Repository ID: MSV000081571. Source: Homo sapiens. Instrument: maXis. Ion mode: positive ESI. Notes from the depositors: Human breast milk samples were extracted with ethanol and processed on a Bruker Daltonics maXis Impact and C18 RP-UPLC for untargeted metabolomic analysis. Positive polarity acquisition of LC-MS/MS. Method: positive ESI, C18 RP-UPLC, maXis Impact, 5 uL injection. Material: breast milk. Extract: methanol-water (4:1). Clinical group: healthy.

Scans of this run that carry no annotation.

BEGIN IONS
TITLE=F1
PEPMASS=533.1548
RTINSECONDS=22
182.034 19
191.038 34
200.044 31
263.060 22
272.064 43
279.039 9
281.070 20
321.050 14
353.092 31
362.097 100
END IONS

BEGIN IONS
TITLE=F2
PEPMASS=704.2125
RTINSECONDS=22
145.049 4
163.060 12
272.065 3
281.071 2
325.113 5
353.091 5
362.097 35
363.099 3
365.105 100
366.109 6
END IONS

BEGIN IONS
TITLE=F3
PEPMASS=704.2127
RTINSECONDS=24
145.049 4
163.060 12
272.064 3
281.071 2
325.114 4
353.092 6
362.096 38
363.100 3
365.105 100
366.109 6
END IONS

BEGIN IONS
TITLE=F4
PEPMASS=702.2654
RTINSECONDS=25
145.049 11
163.060 31
272.065 7
281.071 6
325.113 13
343.124 5
353.092 15
362.097 100
363.099 7
365.104 9
END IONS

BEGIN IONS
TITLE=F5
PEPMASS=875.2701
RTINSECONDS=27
281.069 1
353.092 5
362.096 100
363.098 8
364.095 2
533.153 12
533.658 4
534.159 2
END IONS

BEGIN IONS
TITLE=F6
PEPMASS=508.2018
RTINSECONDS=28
120.080 100
121.084 13
131.048 6
149.061 6
166.086 69
279.034 6
345.100 5
353.103 5
362.095 5
365.108 12
END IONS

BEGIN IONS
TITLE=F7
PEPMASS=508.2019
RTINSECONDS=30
103.055 7
120.079 100
121.084 7
127.041 7
149.058 7
166.087 95
167.086 5
263.065 4
264.068 4
365.105 18
END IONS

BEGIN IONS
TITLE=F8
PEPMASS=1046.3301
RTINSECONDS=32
163.059 3
325.115 6
343.126 4
362.096 100
363.096 6
365.105 13
366.138 3
533.155 41
533.655 18
534.159 3
END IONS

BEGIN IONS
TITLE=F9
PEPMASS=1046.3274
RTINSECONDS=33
163.059 4
325.112 5
343.124 4
362.097 100
363.099 11
365.105 13
366.142 2
533.154 39
533.653 17
534.160 6
END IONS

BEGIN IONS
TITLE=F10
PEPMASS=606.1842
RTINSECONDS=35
138.061 15
191.042 23
200.045 34
209.049 13
264.067 13
272.067 32
321.045 13
353.087 34
362.098 100
435.123 36
END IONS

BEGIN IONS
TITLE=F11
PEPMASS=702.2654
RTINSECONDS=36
145.049 13
163.060 33
272.065 9
281.070 5
325.112 14
343.122 6
353.093 16
362.096 100
363.100 6
365.106 11
END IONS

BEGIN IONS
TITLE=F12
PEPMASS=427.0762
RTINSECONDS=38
170.994 11
185.009 20
189.006 14
195.013 11
201.009 29
207.019 13
219.017 14
237.029 28
261.028 67
279.039 100
END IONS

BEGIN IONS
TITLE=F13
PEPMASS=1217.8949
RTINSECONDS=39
362.097 100
363.098 17
365.101 17
366.139 27
533.154 84
533.655 35
534.154 12
704.206 10
704.709 15
876.292 12
END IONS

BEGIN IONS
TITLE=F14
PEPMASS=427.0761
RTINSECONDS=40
116.986 11
170.994 14
201.005 21
203.020 11
219.019 11
261.029 77
279.039 100
281.039 11
297.053 14
321.054 11
END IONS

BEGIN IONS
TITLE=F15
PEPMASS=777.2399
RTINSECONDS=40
264.068 11
276.997 27
295.009 15
362.096 37
397.036 14
426.123 14
433.016 16
435.011 15
435.126 100
436.127 22
END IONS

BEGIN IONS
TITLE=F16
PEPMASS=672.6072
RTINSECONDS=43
182.031 13
200.044 13
263.063 18
272.062 37
279.039 26
281.069 22
321.051 22
353.091 20
362.097 100
622.029 15
END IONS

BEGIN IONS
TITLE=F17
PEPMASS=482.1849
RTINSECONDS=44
140.067 100
141.067 7
172.979 8
191.037 6
199.014 7
200.049 8
225.040 15
261.030 10
279.038 13
321.043 9
END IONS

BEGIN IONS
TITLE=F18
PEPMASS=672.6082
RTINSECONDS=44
191.040 41
200.042 12
263.059 18
272.064 37
279.040 23
321.049 28
353.093 35
362.099 100
363.099 19
483.104 17
END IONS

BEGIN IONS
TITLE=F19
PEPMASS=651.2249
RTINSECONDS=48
255.007 6
261.027 11
321.045 12
337.105 100
338.110 21
359.013 6
365.107 11
386.981 7
455.526 6
622.030 8
END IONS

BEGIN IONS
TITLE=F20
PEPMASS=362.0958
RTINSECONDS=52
85.033 47
143.018 42
145.049 76
152.025 47
158.994 50
182.035 100
191.034 56
237.027 64
261.031 49
272.062 74
END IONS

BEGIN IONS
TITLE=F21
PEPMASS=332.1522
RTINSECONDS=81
105.035 16
126.026 6
149.059 100
150.066 12
177.007 5
184.021 8
277.110 5
278.953 5
297.978 6
313.207 11
END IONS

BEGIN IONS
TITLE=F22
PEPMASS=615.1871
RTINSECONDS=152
204.119 2
301.075 15
302.076 4
335.266 2
337.104 100
338.110 22
339.022 3
402.994 2
493.821 2
602.023 2
END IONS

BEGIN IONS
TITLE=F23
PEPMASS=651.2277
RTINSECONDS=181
289.946 10
305.952 8
337.105 100
338.116 11
349.224 9
377.426 8
432.956 14
501.918 10
602.017 16
622.039 12
END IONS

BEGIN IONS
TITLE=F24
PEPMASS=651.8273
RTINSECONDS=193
185.130 9
337.105 100
337.204 7
338.108 28
339.106 7
396.706 7
461.866 8
465.013 9
622.021 20
631.047 8
END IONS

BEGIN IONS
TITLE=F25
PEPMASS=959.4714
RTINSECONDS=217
86.095 6
183.147 17
211.145 20
286.176 100
287.184 28
385.248 11
787.592 5
858.408 18
858.659 7
858.901 6
END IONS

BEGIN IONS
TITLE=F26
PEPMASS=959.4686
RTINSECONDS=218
143.117 6
171.109 7
183.150 12
211.142 31
286.176 100
287.184 9
672.975 9
716.833 6
825.622 5
858.404 7
END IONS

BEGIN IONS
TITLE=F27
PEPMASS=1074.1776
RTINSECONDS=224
86.098 12
183.152 13
211.150 14
244.096 12
286.177 100
287.178 25
750.978 15
812.365 11
896.392 16
979.459 12
END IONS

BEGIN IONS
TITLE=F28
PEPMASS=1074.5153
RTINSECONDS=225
183.151 7
211.142 20
286.173 100
287.185 11
564.306 7
671.800 9
940.086 8
946.136 8
978.740 9
978.786 13
END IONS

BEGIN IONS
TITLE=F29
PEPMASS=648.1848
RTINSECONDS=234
240.006 4
311.089 3
333.065 70
334.068 20
335.063 9
336.082 4
337.104 100
338.107 9
481.051 3
487.278 3
END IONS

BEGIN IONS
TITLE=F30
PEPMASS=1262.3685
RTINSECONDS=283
169.100 41
211.143 36
226.119 100
233.128 39
268.165 49
318.145 37
410.241 36
453.241 41
1071.555 60
1072.054 54
END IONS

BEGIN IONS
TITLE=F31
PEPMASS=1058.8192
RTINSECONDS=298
136.075 18
183.148 23
198.124 19
211.144 26
226.118 100
282.181 16
323.174 21
327.167 26
436.255 22
453.245 22
END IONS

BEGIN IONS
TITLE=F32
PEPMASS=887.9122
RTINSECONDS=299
169.133 19
183.148 50
211.143 53
217.131 18
226.118 100
227.117 23
282.179 18
323.170 18
340.160 18
578.294 18
END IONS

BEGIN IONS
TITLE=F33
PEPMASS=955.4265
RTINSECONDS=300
183.149 34
198.124 17
211.143 37
226.119 100
261.117 17
323.172 22
354.175 23
410.239 14
436.257 17
624.372 15
END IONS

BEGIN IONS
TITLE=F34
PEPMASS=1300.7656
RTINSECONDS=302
183.149 31
211.145 45
217.131 22
226.119 100
327.170 19
410.237 24
436.256 47
453.245 20
481.318 23
624.368 26
END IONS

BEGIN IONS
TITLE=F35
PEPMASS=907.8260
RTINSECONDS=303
183.149 43
198.125 23
211.144 37
226.117 100
245.127 16
268.168 17
323.171 21
354.173 17
436.252 25
624.371 20
END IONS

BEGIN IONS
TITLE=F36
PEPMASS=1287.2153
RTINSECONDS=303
183.149 39
211.144 48
226.118 100
226.150 20
227.121 20
323.171 38
327.164 23
436.251 44
511.284 33
624.370 19
END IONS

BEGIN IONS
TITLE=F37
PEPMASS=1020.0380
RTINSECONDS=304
101.072 22
183.150 29
198.122 24
211.146 39
226.118 100
227.122 20
257.126 20
323.168 34
327.169 25
436.251 29
END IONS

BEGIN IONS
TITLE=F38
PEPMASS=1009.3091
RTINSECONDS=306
169.133 24
183.150 32
197.128 21
198.124 28
211.142 64
217.134 24
226.117 100
268.163 26
354.173 20
436.259 24
END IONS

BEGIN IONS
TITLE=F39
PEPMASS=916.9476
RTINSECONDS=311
183.148 44
198.125 32
211.143 45
226.118 100
323.169 41
354.177 31
436.250 24
511.291 29
624.372 25
640.374 30
END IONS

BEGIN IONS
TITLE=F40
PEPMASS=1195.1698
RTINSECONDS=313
183.150 58
211.143 39
226.119 100
268.128 49
286.140 53
323.172 44
381.213 58
399.223 48
436.255 42
511.283 48
END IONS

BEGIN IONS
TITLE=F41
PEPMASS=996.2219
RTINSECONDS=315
183.148 44
198.124 39
211.143 62
226.118 100
226.153 30
268.127 40
286.137 34
323.173 30
436.251 33
511.287 30
END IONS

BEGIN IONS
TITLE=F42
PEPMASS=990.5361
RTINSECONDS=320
183.149 36
211.144 44
226.120 100
323.168 18
354.175 21
355.179 18
410.234 16
436.254 17
511.288 15
624.362 25
END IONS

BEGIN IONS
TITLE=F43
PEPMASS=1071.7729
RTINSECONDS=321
183.150 41
198.125 21
211.148 24
217.133 21
226.117 100
226.156 24
286.179 24
323.173 22
624.376 41
862.477 23
END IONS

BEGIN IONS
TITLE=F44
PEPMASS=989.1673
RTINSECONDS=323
183.149 15
211.142 43
226.117 100
233.129 15
323.165 18
354.178 21
436.248 15
453.240 17
509.312 15
697.371 16
END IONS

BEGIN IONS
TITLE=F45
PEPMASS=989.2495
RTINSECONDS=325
183.151 37
211.145 33
226.119 100
226.151 19
233.134 16
261.126 26
325.187 17
354.175 15
624.379 18
640.372 17
END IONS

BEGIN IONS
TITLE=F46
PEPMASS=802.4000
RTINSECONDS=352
152.065 13
181.082 6
181.160 6
220.035 20
250.042 7
337.273 100
338.272 20
556.310 14
586.306 6
640.875 7
END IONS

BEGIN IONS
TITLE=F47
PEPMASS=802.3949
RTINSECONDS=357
152.069 18
188.089 9
294.072 11
337.275 100
338.279 10
538.297 16
556.305 87
557.299 19
586.308 25
587.330 15
END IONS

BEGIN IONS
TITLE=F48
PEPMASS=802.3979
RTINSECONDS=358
140.070 15
188.092 10
220.040 14
337.274 100
338.279 40
538.279 9
556.305 88
557.318 19
586.315 16
604.321 9
END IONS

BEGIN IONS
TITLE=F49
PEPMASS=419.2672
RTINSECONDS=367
203.053 4
211.100 18
229.110 15
247.122 71
248.129 4
265.131 100
266.136 28
267.130 7
283.141 16
284.151 5
END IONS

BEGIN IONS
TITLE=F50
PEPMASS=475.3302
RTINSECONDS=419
239.133 16
257.142 19
258.152 4
275.154 100
275.197 2
276.157 8
293.163 44
294.171 4
311.171 4
449.846 2
END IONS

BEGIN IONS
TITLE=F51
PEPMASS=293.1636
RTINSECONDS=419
173.096 2
232.025 2
239.129 11
257.141 29
258.147 3
259.148 2
271.757 2
275.153 100
276.156 16
293.162 31
END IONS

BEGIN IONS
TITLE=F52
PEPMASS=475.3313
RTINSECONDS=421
239.133 11
240.138 3
257.109 2
257.142 19
275.153 100
276.155 8
293.163 37
294.164 2
311.173 5
457.309 3
END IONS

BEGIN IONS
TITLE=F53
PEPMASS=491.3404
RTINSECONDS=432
140.075 3
265.147 25
266.153 2
283.158 47
284.166 7
301.169 100
302.174 9
303.185 4
349.021 3
388.901 3
END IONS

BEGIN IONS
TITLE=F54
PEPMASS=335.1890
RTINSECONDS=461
140.985 15
157.019 9
160.988 9
161.012 16
170.995 21
174.988 12
189.005 16
317.178 80
318.185 19
335.189 100
END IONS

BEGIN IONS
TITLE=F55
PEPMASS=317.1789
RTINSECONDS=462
95.101 9
105.033 39
149.059 43
165.007 16
179.021 10
197.014 9
217.075 8
229.075 9
257.109 11
317.180 100
END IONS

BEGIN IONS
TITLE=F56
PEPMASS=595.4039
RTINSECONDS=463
301.199 4
317.179 83
318.183 13
319.154 1
319.180 2
335.190 100
336.190 16
337.193 2
338.177 1
353.205 4
END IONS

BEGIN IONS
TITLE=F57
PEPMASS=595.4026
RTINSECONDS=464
301.204 4
302.205 2
303.184 1
317.179 64
318.181 18
335.191 100
336.193 18
337.189 6
353.204 3
355.227 2
END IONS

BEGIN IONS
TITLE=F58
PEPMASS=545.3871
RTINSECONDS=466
120.100 2
283.038 2
313.004 3
317.180 73
318.180 5
335.189 100
336.192 20
337.193 3
353.201 3
358.211 4
END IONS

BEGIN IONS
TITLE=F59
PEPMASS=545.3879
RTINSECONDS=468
150.977 4
179.179 4
218.008 4
317.178 57
318.182 5
319.189 8
335.190 100
336.192 30
337.183 4
353.204 5
END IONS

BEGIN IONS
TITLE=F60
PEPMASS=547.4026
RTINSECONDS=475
293.176 26
294.180 6
311.190 98
312.194 12
329.200 100
329.310 3
330.203 16
331.198 4
331.232 5
348.216 2
END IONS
